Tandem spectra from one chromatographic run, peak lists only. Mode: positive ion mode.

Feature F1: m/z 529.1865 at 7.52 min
>10% at m/z 116.053 172.116 529.182.
<10% at m/z 173.114 286.034 360.208 440.138 469.178 471.175 499.475.

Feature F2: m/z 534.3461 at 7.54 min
>10% at m/z 116.053 172.116 174.117 270.019 288.036 473.116 531.181 531.395 532.183 532.320.

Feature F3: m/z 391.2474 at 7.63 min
>10% at m/z 389.046 391.245.
<10% at m/z 116.057 161.131 206.000 227.179 245.163 316.201 389.212 389.245.

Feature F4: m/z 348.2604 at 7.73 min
>10% at m/z 95.050 145.100 174.074 283.140 295.131 297.116 346.178 346.296 346.700 348.257.

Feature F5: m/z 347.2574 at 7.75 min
>10% at m/z 345.236 347.256.
<10% at m/z 137.058 139.134 191.110 196.112 218.077 295.127 299.203 301.212.

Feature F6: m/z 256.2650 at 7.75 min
>10% at m/z 256.263.
<10% at m/z 135.119 137.053 144.135 158.149 166.901 209.120 226.128 233.251 243.025.

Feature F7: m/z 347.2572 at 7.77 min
>10% at m/z 347.256.
<10% at m/z 111.078 123.122 133.066 149.095 183.117 263.181 326.064 345.161 345.212.

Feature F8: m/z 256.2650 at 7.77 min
>10% at m/z 256.264.
<10% at m/z 128.062 133.089 136.969 137.102 177.106 181.157 198.109 254.061.

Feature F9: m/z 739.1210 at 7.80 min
>10% at m/z 116.051 172.116 401.023 402.026 403.021 419.031 739.116.
<10% at m/z 117.056 312.127 343.221.

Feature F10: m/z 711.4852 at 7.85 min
>10% at m/z 367.229 368.231 371.256.
<10% at m/z 172.116 226.949 343.226 361.235 369.234 372.251 395.257.

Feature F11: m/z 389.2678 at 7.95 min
>10% at m/z 107.083 108.054 149.024 173.107 177.129 181.096 238.936 372.262 387.263 389.266.

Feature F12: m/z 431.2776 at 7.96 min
>10% at m/z 90.978 226.949 293.173 415.266 431.274.
<10% at m/z 123.116 167.086 251.167 365.201 368.238.

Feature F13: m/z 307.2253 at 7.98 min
>10% at m/z 305.158 307.224.
<10% at m/z 185.122 237.934 239.145 249.914 253.884 259.238 297.142 305.124.

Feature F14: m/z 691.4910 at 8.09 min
>10% at m/z 345.240 346.241 369.240 370.240.
<10% at m/z 226.958 227.950 347.246 367.225 371.246 688.404.

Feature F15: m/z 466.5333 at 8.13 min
>10% at m/z 466.535.
<10% at m/z 116.056 171.079 218.081 261.268 273.193 397.285 399.266 444.525 464.289.

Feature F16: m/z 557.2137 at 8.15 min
>10% at m/z 116.052 172.116 557.214.
<10% at m/z 155.077 173.129 341.229 471.108 483.200 485.187 554.376.

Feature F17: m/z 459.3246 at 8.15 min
>10% at m/z 177.129 239.138 295.209 403.266 457.352 459.326.
<10% at m/z 135.085 171.085 283.205 377.271.

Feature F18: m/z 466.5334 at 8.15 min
>10% at m/z 242.281 406.229 463.789 466.534.
<10% at m/z 171.074 249.132 300.153 373.712 464.290 464.767.

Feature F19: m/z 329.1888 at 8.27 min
>10% at m/z 105.070 251.142 252.147 327.229 329.191.
<10% at m/z 173.097 179.083 190.088 193.099 286.313.

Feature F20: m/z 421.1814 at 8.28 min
>10% at m/z 105.070 194.093 225.130 274.154 275.160 301.157 313.175 329.191 342.216 343.217.

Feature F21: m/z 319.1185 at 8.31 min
>10% at m/z 283.143 284.144 285.141 317.216.
<10% at m/z 158.123 223.091 247.166 263.154 279.226 303.292.

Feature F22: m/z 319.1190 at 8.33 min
>10% at m/z 283.144 284.147 285.143 319.122.
<10% at m/z 95.092 175.884 213.071 247.165 286.150 317.121.

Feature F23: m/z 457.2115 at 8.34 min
>10% at m/z 219.173 457.214.
<10% at m/z 137.098 147.079 180.988 259.853 260.076 265.172 288.138 320.860.

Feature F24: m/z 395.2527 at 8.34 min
>10% at m/z 283.143 319.124 393.211 393.236 393.299 395.256.
<10% at m/z 138.163 162.049 242.027 316.197.

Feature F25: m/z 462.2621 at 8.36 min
>10% at m/z 152.142 219.172 244.097 460.331 462.264.
<10% at m/z 165.128 245.099 328.194 438.046 459.321.

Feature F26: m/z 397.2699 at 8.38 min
>10% at m/z 395.253 397.271.
<10% at m/z 238.104 316.206 324.336 327.271 332.998 349.855 357.218 394.208.

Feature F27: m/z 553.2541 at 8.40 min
>10% at m/z 226.951 459.329 551.353 553.255.
<10% at m/z 111.117 128.953 180.145 235.062 288.930 419.187.

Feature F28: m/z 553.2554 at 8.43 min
>10% at m/z 551.352 553.255.
<10% at m/z 222.120 271.154 299.202 346.247 404.912 465.248 479.145 483.257.

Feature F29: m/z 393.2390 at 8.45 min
>10% at m/z 393.239.
<10% at m/z 118.073 126.129 149.025 168.104 202.080 324.125 329.242 342.300 370.178.

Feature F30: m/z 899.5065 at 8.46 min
>10% at m/z 553.253 554.255.
<10% at m/z 220.931 270.974 288.932 392.910 509.869 526.195 681.383 896.607.

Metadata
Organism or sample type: Cyanobacteria
Instrument: maXis
Preparation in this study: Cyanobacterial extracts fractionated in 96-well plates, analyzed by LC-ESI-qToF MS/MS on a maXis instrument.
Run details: method: LC-ESI-qToF MS/MS, maXis
Project: Cyanobacteria
Accession: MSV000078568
